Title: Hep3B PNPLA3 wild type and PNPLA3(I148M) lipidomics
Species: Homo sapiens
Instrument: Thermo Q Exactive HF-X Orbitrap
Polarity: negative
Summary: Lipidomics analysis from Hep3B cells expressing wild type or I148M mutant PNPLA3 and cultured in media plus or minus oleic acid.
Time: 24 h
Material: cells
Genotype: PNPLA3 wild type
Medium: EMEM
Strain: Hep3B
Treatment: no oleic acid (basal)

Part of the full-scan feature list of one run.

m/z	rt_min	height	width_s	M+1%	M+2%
202.8833	11.57	5.9e4	7	-	-
894.4826	11.58	2.5e5	11	44	-
1622.0635	11.58	2.4e5	6	76	54
214.4195	11.58	2.2e5	36	-	-
763.5978	11.58	1.6e5	12	-	-
719.5860	11.58	1.2e5	7	-	-
770.5718	11.58	1.1e5	14	-	-
746.4326	11.58	1.1e5	8	-	-
219.8782	11.58	1.0e5	17	-	-
740.1519	11.58	9.8e4	10	-	-
202.6375	11.58	8.9e4	9	-	-
811.1036	11.58	7.4e4	7	-	-
232.9312	11.58	7.1e4	10	-	-
1572.0350	11.58	6.0e4	5	145	-
810.4399	11.60	2.4e5	9	59	-
1482.0504	11.60	1.7e5	7	85	-
735.5821	11.60	1.4e5	13	58	-
870.4812	11.60	1.4e5	9	-	-
1542.0725	11.60	1.3e5	10	-	-
740.8908	11.60	1.3e5	6	-	-
207.0883	11.60	7.0e4	9	-	-
723.4970	11.61	1.6e5	7	-	-
742.6317	11.61	1.4e5	14	57	-
890.5916	11.61	9.8e4	14	-	-
854.5117	11.61	9.3e4	4	-	-
1592.0842	11.61	9.2e4	11	-	-
1578.0703	11.63	1.0e5	5	94	-
841.5292	11.63	8.3e4	11	-	-
1590.0717	11.63	7.6e4	8	-	-
864.5767	11.64	3.5e5	13	-	-
858.5241	11.64	3.3e5	6	54	-
407.1687	11.64	8.7e4	13	-	-
1596.1131	11.64	8.1e4	8	-	-
860.5865	11.64	6.9e4	5	-	-
905.5343	11.64	5.6e4	7	-	-
920.4991	11.66	1.1e5	4	-	-
926.5168	11.66	7.7e4	4	-	-
1530.0706	11.66	5.9e4	8	-	-
673.4806	11.66	5.6e4	5	-	-
1563.1306	11.67	1.0e5	16	-	-
249.9636	11.67	6.9e4	11	-	-
454.4348	11.67	5.3e4	5	-	-
312.1721	11.67	4.9e4	5	-	-
705.5273	11.69	1.1e5	14	-	-
865.5220	11.69	6.1e4	7	-	-
732.4827	11.69	4.8e4	5	-	-
778.6370	11.70	1.2e5	19	-	-
1517.1472	11.70	7.3e4	6	-	-
1556.0829	11.70	6.5e4	7	-	-
933.5791	11.71	8.8e4	8	-	-
734.5360	11.71	7.0e4	8	-	-
795.5916	11.73	7.3e4	9	-	-
927.5629	11.74	9.8e4	9	-	-
1555.1650	11.74	8.2e4	9	-	-
1325.7949	11.74	8.1e4	3	-	-
702.5878	11.74	6.8e4	11	-	-
794.5346	11.74	6.5e4	6	-	-
302.8332	11.74	5.5e4	6	-	-
216.8793	11.74	5.5e4	6	-	-
271.2281	11.74	5.0e4	11	-	-
797.1899	11.76	9.6e4	8	-	-
758.5792	11.76	9.6e4	9	-	-
1550.2139	11.76	9.3e4	5	88	-
1529.1463	11.76	7.5e4	9	-	-
804.2112	11.76	7.2e4	11	-	-
1611.1422	11.76	6.7e4	6	-	-
1557.0887	11.76	6.6e4	8	-	-
934.5809	11.76	6.3e4	6	-	-
823.5499	11.77	2.8e5	9	-	-
1581.1801	11.77	2.1e5	9	97	50
790.6273	11.77	1.6e5	10	-	-
904.6065	11.77	9.0e4	14	-	-
798.0118	11.77	8.8e4	10	-	-
280.9829	11.77	7.0e4	9	-	-
207.1492	11.77	6.7e4	10	-	-
1543.1643	11.79	2.0e5	7	64	35
1612.1508	11.79	1.8e5	10	115	59
828.1425	11.79	1.3e5	10	-	-
1587.1377	11.79	1.1e5	11	-	-
676.4923	11.79	1.1e5	7	-	-
1571.1094	11.79	8.0e4	8	-	-
818.5467	11.79	6.8e4	10	-	-
769.5585	11.80	3.0e5	13	-	-
899.5667	11.80	1.9e5	10	-	-
650.4979	11.80	1.7e5	9	-	-
921.5676	11.80	1.2e5	16	-	-
964.5504	11.80	1.1e5	27	52	-
829.0084	11.80	1.1e5	14	-	-
829.6716	11.80	1.1e5	8	-	-
820.5105	11.80	7.1e4	9	-	-
1574.1312	11.82	3.2e5	14	82	55
860.5528	11.82	1.2e5	23	-	-
1636.1493	11.82	9.6e4	10	131	93
790.1549	11.82	9.6e4	12	-	-
853.6278	11.82	7.9e4	10	-	-
207.1441	11.82	7.3e4	14	-	-
731.5413	11.83	2.5e5	23	-	-
1598.1331	11.83	1.0e5	7	85	-
1536.1117	11.84	1.6e5	16	110	-
900.5696	11.84	1.2e5	8	-	-
